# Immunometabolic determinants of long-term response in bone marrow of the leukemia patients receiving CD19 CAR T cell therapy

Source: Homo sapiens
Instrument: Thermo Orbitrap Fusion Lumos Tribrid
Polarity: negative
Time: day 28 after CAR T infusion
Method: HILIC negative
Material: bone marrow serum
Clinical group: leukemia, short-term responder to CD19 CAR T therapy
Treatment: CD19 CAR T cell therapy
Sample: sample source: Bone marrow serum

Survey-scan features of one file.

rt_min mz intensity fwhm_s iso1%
4.54 285.8879 7.7e4 36 -
4.55 257.0779 9.8e5 19 12
4.55 265.0565 8.2e5 43 -
4.55 314.0647 1.3e5 22 -
4.55 238.9129 8.7e4 37 -
4.55 421.1671 7.1e4 34 -
4.55 327.1909 6.3e4 94 -
4.56 345.0941 1.1e5 13 -
4.58 253.0930 2.3e5 30 -
4.58 146.9658 9.8e4 33 -
4.59 87.0148 7.3e4 17 -
4.60 160.9356 4.8e5 48 -
4.60 144.9674 1.1e5 38 -
4.60 315.0694 6.9e4 40 -
4.61 169.0118 4.7e5 35 -
4.61 89.0130 1.9e5 36 -
4.61 403.1741 1.2e5 35 -
4.61 198.0101 1.1e5 28 -
4.61 196.0477 9.3e4 13 -
4.64 171.9863 2.0e5 40 -
4.64 263.9498 1.3e5 45 -
4.64 253.9737 7.6e4 34 -
4.64 161.9356 6.9e4 43 -
4.65 256.0939 1.1e5 17 -
4.65 307.0049 9.9e4 21 -
4.65 266.0599 9.4e4 37 -
4.65 142.9441 6.7e4 46 -
4.65 380.2079 6.6e4 32 -
4.66 280.0286 1.8e5 28 -
4.66 290.9688 1.3e5 46 -
4.66 212.9806 1.1e5 23 -
4.66 212.9108 6.5e4 44 -
4.67 256.9689 1.2e5 36 -
4.67 139.0149 6.7e4 134 -
4.69 87.0104 9.6e5 36 5
4.69 87.0119 3.1e5 35 -
4.70 134.8652 5.9e4 54 -
4.71 209.0455 2.7e5 21 -
4.71 584.3473 1.0e5 24 -
4.71 209.1547 6.1e4 72 -
4.72 610.3733 5.2e5 24 36
4.72 232.0286 2.1e5 24 -
4.72 607.3459 1.3e5 27 -
4.72 609.3610 1.2e5 25 -
4.72 146.9084 8.1e4 35 -
4.72 89.0267 6.6e4 61 -
4.73 631.3456 5.9e4 21 -
4.75 225.0437 7.3e4 33 -
4.77 115.0149 1.1e5 13 -
4.77 264.0725 8.8e4 26 -
4.77 284.0832 7.6e4 37 -
4.78 583.3448 4.2e5 24 -
4.79 201.0264 1.3e5 14 -
4.79 161.0356 1.0e5 151 -
4.79 142.9986 6.5e4 73 -
4.80 114.9363 1.4e5 194 -
4.80 103.9567 8.8e4 44 -
4.81 606.3425 3.7e5 29 -
4.81 608.3578 3.5e5 24 -
4.81 165.0768 3.5e5 22 -
4.81 158.0207 1.1e5 13 -
4.81 356.1714 9.8e4 43 -
4.82 630.3423 1.5e5 24 -
4.82 275.0231 8.7e4 22 -
4.82 581.3223 8.3e4 35 -
4.82 183.1027 6.7e4 67 -
4.86 285.2072 6.9e4 63 -
4.88 177.0227 3.3e5 34 -
4.88 585.3528 1.4e5 44 30
4.88 178.2961 1.1e5 13 -
4.88 612.2620 9.4e4 35 -
4.90 170.9969 8.5e4 20 -
4.90 149.9447 8.2e4 61 -
4.91 194.9886 8.9e4 54 -
4.91 532.3000 8.0e4 40 -
4.92 269.0819 9.2e4 43 -
4.94 226.9785 6.5e4 56 -
4.95 179.0381 3.0e5 35 -
4.95 530.3024 2.1e5 50 -
4.95 538.3521 1.6e5 10 33
4.95 178.2984 1.3e5 2 -
4.95 156.9909 8.7e4 35 -
4.95 159.0299 8.4e4 131 -
4.96 159.0564 2.4e5 16 -
4.96 219.0775 1.6e5 38 -
4.96 464.3150 1.3e5 16 28
4.96 83.0251 9.4e4 47 -
4.97 216.0777 6.2e4 36 -
4.98 99.0087 1.7e5 102 -
4.98 365.2675 6.3e4 17 -
5.00 265.0748 2.6e5 73 -
5.00 142.0202 1.0e5 32 -
5.00 375.1791 7.4e4 15 -
5.00 273.0075 6.7e4 22 -
5.01 161.0092 9.1e4 47 -
5.02 557.3213 3.1e5 55 -
5.02 636.3506 1.4e5 20 36
5.02 498.2900 9.1e4 18 -
5.02 201.1132 7.5e4 54 -
5.02 531.3058 6.7e4 47 -
5.03 154.0986 2.3e5 38 -
5.03 364.0863 1.9e5 21 -
5.03 132.8678 9.0e4 58 -
5.03 211.0611 7.9e4 19 -
5.04 436.2837 1.4e5 13 30
5.04 198.1136 6.1e4 52 -
5.07 123.9020 2.0e5 66 -
5.07 197.0316 2.9e5 16 -
5.09 626.3475 9.8e4 6 -
5.09 110.0360 7.6e4 17 -
5.10 120.0203 2.3e5 32 -
5.10 664.3818 5.9e4 13 -
5.11 112.9891 2.3e5 9 -
5.11 164.0798 7.4e4 47 -
5.12 508.3412 7.9e5 6 31
5.12 528.3100 2.0e5 12 34
5.12 558.3291 1.0e5 35 -
5.12 96.0284 5.9e4 40 -
5.13 602.3475 7.8e5 8 34
5.13 164.0577 3.3e5 11 -
5.13 73.0307 7.7e4 46 -
5.13 185.0432 7.2e4 17 -
5.14 407.1691 1.1e5 49 -
5.15 506.3254 5.2e5 19 30
5.16 568.3625 2.0e5 8 30
5.16 342.9676 7.1e4 33 -
5.17 280.2363 1.2e5 9 -
5.17 430.2967 6.9e4 6 -
5.19 178.2977 1.3e5 8 -
5.19 125.8999 9.8e4 60 -
5.19 287.9755 6.8e4 9 -
5.20 95.0251 1.0e6 42 -
5.20 504.3100 6.2e5 12 28
5.20 271.9993 1.3e5 13 -
5.20 598.3736 9.8e4 14 36
5.21 106.0410 1.0e6 27 -
5.21 341.9661 4.0e5 37 -
5.21 537.3313 8.4e4 6 -
5.22 524.2786 2.1e5 11 -
5.24 468.1572 1.0e5 9 -
5.24 107.0444 6.6e4 27 -
5.25 501.2821 1.2e5 16 -
5.25 112.9823 6.9e4 5 -
5.26 552.3314 3.4e5 10 29
5.26 540.3313 1.4e5 9 -
5.26 509.2887 6.0e4 7 -
5.27 467.1538 4.6e5 7 -
5.27 787.5982 2.3e5 3 42
5.27 416.1566 1.8e5 9 20
5.27 225.1860 1.3e5 5 -
5.27 435.1641 8.7e4 15 -
5.27 288.0028 6.7e4 29 -
5.28 311.1402 2.6e5 7 28
5.28 540.3675 1.3e5 7 -
5.28 522.1202 8.9e4 8 37
5.29 761.5820 9.8e5 3 43
5.29 157.0619 7.4e5 26 -
5.29 177.1285 4.5e5 8 16
5.29 687.5456 1.2e5 3 34
5.29 685.5296 1.1e5 3 -
5.30 759.5669 7.4e5 4 47
5.30 517.2295 1.1e5 6 33
5.30 747.5678 7.9e4 4 -
5.30 223.1703 7.4e4 5 -
5.30 175.0248 5.8e4 7 -
5.31 137.0356 1.4e5 13 -
5.32 202.0546 6.3e4 6 -
5.32 158.0652 6.1e4 22 -
5.32 733.5515 2.7e5 3 44
5.33 197.0680 1.9e5 10 -
5.33 731.5360 1.0e5 3 -
5.34 172.9579 2.1e5 8 -
5.34 262.9864 1.2e5 6 -
5.34 566.3833 8.4e4 9 -
5.35 526.3155 2.5e5 9 -
5.35 200.0415 1.2e5 9 -
5.36 226.0567 2.3e5 9 -
5.36 285.1260 1.2e5 6 -
5.36 310.1158 9.5e4 8 -
5.36 197.1547 7.0e4 5 -
5.39 538.3520 6.6e5 4 31
5.39 201.0349 5.3e5 9 16
5.39 464.3150 2.9e5 3 28
5.39 114.0309 8.0e4 7 -
5.39 154.9474 7.1e4 8 -
5.39 259.1186 6.1e4 40 -
5.39 300.2005 5.9e4 2 -
5.40 248.0800 1.2e5 10 -
5.40 173.0455 7.3e4 14 -
5.40 227.0924 6.0e4 18 -
5.40 257.1395 5.9e4 22 -
5.41 332.0206 1.0e6 13 17
5.41 217.0424 9.8e5 13 13
5.41 157.0367 6.3e5 7 -
5.41 122.0840 4.2e5 19 -
5.41 335.1157 3.4e5 8 15
5.41 251.0771 3.1e5 13 11
5.41 477.2821 1.3e5 12 -
5.41 186.0408 1.3e5 7 -
5.41 334.1192 8.3e4 9 -
5.41 330.0261 5.9e4 10 -
5.42 206.0822 8.8e5 5 -
5.42 277.0540 7.9e5 16 11
5.42 207.0855 6.4e5 5 -
5.42 369.1556 5.5e5 6 15
5.42 206.0670 2.5e5 14 -
5.42 447.3332 2.4e5 11 -
5.42 253.0929 1.3e5 11 -
5.42 209.0666 1.3e5 12 -
5.42 419.3018 1.2e5 11 -
5.42 327.1450 1.0e5 13 -
5.42 245.1031 9.4e4 21 -
5.42 286.1525 8.2e4 13 -
5.42 273.1344 7.5e4 22 -
5.42 229.1081 6.7e4 20 -
5.42 164.0715 6.1e4 5 -
5.42 652.3709 5.9e4 4 -
5.43 277.1557 4.0e5 5 17
5.43 327.1298 2.8e5 10 -
5.43 457.2448 1.5e5 13 29
5.43 608.3940 1.1e5 3 -
5.43 157.0507 9.2e4 18 -
5.43 630.3774 8.7e4 3 -
5.43 552.3097 8.4e4 4 -
5.43 170.0823 7.0e4 16 -
5.43 307.1036 6.8e4 10 -
5.44 626.3474 5.1e5 3 35
5.44 628.3622 1.7e5 4 41
5.45 528.3099 7.5e5 3 29
5.45 161.0456 1.5e5 95 -
5.45 171.1391 1.5e5 5 -
5.45 236.0929 1.3e5 6 -
5.45 565.3627 7.2e4 3 -
5.45 448.3367 6.5e4 11 -
5.46 606.3768 1.0e5 3 -
5.46 158.0823 9.5e4 17 -
5.46 173.0720 8.0e4 10 -
5.46 295.1033 5.9e4 10 -
5.47 178.2953 1.7e5 7 -
5.47 530.3252 1.2e5 4 -
5.47 202.1085 1.2e5 5 -
5.47 157.1234 7.2e4 83 -
5.48 568.3625 7.6e5 4 28
5.48 481.2812 4.4e5 3 30
5.48 494.3257 2.3e5 3 -
5.48 135.0121 2.2e5 6 -
5.48 600.3320 1.8e5 3 37
5.48 193.0699 1.6e5 6 -
5.48 169.1234 1.1e5 6 -
5.48 143.0350 8.8e4 16 -
5.48 563.3478 7.4e4 2 -
5.48 497.1679 7.0e4 10 -
5.48 217.1081 7.0e4 32 -
5.48 213.0768 6.0e4 14 -
5.49 464.3150 6.4e5 2 28
5.49 178.2981 1.8e5 3 -
5.49 192.0666 9.5e4 6 -
5.49 130.0873 9.3e4 13 -
5.49 97.0659 6.8e4 10 -
5.50 267.1085 9.3e5 9 10
5.50 462.2996 4.5e5 2 -
5.50 125.0356 1.7e5 46 -
5.50 566.3465 1.6e5 4 -
5.50 223.0882 1.4e5 3 -
5.50 568.3982 9.7e4 2 -
5.50 561.3316 8.8e4 3 -
5.50 224.0692 8.4e4 4 -
5.50 88.0404 7.7e4 43 -
5.50 138.5897 7.6e4 3 -
5.50 134.0472 6.7e4 28 -
5.51 124.1219 6.0e5 190 -
5.51 524.2788 5.3e5 2 -
5.51 172.0979 3.7e5 7 -
5.51 566.3830 3.6e5 3 36
5.51 537.3315 3.2e5 3 -
5.51 576.3312 2.6e5 3 23
5.51 81.0458 2.6e5 28 -
5.51 495.2734 2.2e5 3 -
5.51 283.1035 2.1e5 4 -
5.51 179.0561 1.9e5 7 -
5.51 293.0491 1.9e5 9 -
5.51 636.3505 1.8e5 3 34
5.51 557.3214 1.7e5 4 31
5.51 530.3023 1.6e5 3 29
5.51 255.9680 1.5e5 5 -
5.51 98.0360 1.5e5 6 -
5.51 492.3462 1.3e5 3 -
5.51 502.2939 1.3e5 3 -
5.51 78.9590 1.3e5 6 -
5.51 215.0924 1.2e5 13 -
5.51 598.3734 1.2e5 3 -
5.51 138.5864 8.8e4 3 -
5.51 287.9755 8.3e4 8 -
5.51 432.9540 6.9e4 14 -
5.51 409.2365 6.7e4 4 -
5.52 500.2787 8.7e5 3 27
5.52 220.0285 2.4e5 11 -
5.52 145.0506 1.1e5 24 -
5.52 397.2234 1.0e5 2 -
5.53 478.2943 1.1e6 3 28
5.53 540.3677 6.2e5 3 30
5.53 540.3313 5.6e5 4 26
5.53 466.2942 2.1e5 2 -
5.54 215.0327 2.6e5 7 -
5.54 466.3306 2.1e5 3 -
5.54 213.0171 9.5e4 14 -
5.54 217.0298 8.8e4 8 -
5.54 487.3281 8.1e4 2 -
5.55 476.2787 7.8e5 2 23
5.55 108.0203 1.5e5 5 -
5.55 570.3418 1.4e5 7 31
5.55 452.2787 1.0e6 3 24
5.55 526.2936 3.8e5 3 26
5.55 152.0232 1.4e5 6 -
5.55 109.0436 6.0e4 25 -
5.56 159.9392 2.5e5 28 -
5.56 160.9356 2.1e5 16 -
5.56 134.8946 1.9e5 15 -
5.56 242.0518 7.6e4 10 -
5.56 407.1691 7.3e4 5 -
5.56 290.9688 6.5e4 6 -
5.56 136.8917 6.2e4 13 -
5.57 250.9514 3.9e5 5 9
5.57 265.0190 3.2e5 7 -
5.57 502.2929 2.2e5 2 -
5.57 151.0316 2.0e5 6 -
5.57 214.0217 1.5e5 6 -
5.57 303.2331 8.1e4 2 -
5.58 449.2549 2.7e5 2 -
5.61 583.2571 2.9e5 4 37
5.61 165.0920 1.9e5 4 -
5.61 474.2630 1.6e5 3 -
5.61 534.2816 9.3e4 2 -
5.61 296.0999 8.4e4 8 -
5.62 143.1077 1.1e5 3 -
5.62 598.3735 1.0e5 3 -
5.62 450.2631 1.7e5 3 -
5.63 320.1141 9.2e4 6 -
5.64 194.9059 4.2e5 12 -
5.64 208.9346 1.8e5 12 -
5.64 236.9529 1.5e5 11 -
5.64 226.9785 9.5e4 9 -
5.64 195.9058 7.1e4 11 -
5.66 103.0430 3.9e5 6 -
5.66 216.0335 3.0e5 5 13
5.66 457.2365 2.5e5 3 -
5.66 293.0127 8.8e4 19 -
5.66 213.0381 8.8e4 13 -
5.66 476.1831 8.7e4 6 -
5.67 281.0878 1.6e5 14 -
5.68 215.0731 9.6e4 7 -
5.68 435.2518 8.4e4 4 -
5.68 454.1336 5.9e4 2 -
5.69 570.3418 3.1e5 4 33
5.69 245.0932 1.6e5 3 -
5.69 391.1377 1.2e5 3 -
5.69 496.3050 9.6e4 4 41
5.69 118.9269 9.5e4 18 -
5.69 178.2975 7.5e4 7 -
5.69 253.1347 7.4e4 4 -
5.70 73.0295 9.1e5 4 -
5.70 271.9993 8.7e5 8 11
5.70 581.2414 6.1e5 3 36
5.70 229.0694 4.1e5 7 10
5.70 433.2364 3.2e5 3 25
5.70 185.9626 1.8e5 11 -
5.70 163.0068 6.1e4 10 -
5.71 241.0749 1.0e5 14 -
5.71 510.2533 4.9e5 3 33
5.71 409.2362 1.2e5 3 -
5.72 141.0921 4.2e5 2 -
5.72 331.1763 4.0e5 2 -
5.72 277.0053 2.4e5 12 -
5.72 160.9987 9.4e4 10 -
5.72 142.9986 6.6e4 17 -
5.72 216.8537 6.0e4 10 -
5.73 235.9536 1.0e5 11 -
5.73 350.1084 6.5e4 5 -
5.74 224.0789 9.9e5 4 7
5.74 73.0294 8.5e5 6 -
5.74 272.8832 2.4e5 11 -
5.74 180.0527 1.3e5 4 -
5.74 306.0821 8.5e4 4 -
5.74 314.9293 6.9e4 12 -
5.75 178.0510 9.0e5 3 -
5.75 232.9247 2.8e5 12 -
5.75 497.2762 2.0e5 4 30
5.75 146.9659 1.4e5 10 -
5.75 286.9120 1.1e5 10 -
5.75 313.9311 9.1e4 10 -
5.75 210.9315 9.1e4 12 -
5.75 195.0523 7.0e4 6 -
5.75 292.8915 6.3e4 12 -
5.75 260.0544 6.1e4 4 -
5.77 255.6308 1.5e5 2 -
5.77 254.0630 7.6e4 16 -
5.77 286.9509 7.2e4 11 -
5.78 529.2060 4.5e5 3 -
5.78 499.2915 1.2e5 2 -
5.78 256.9611 8.8e4 17 -
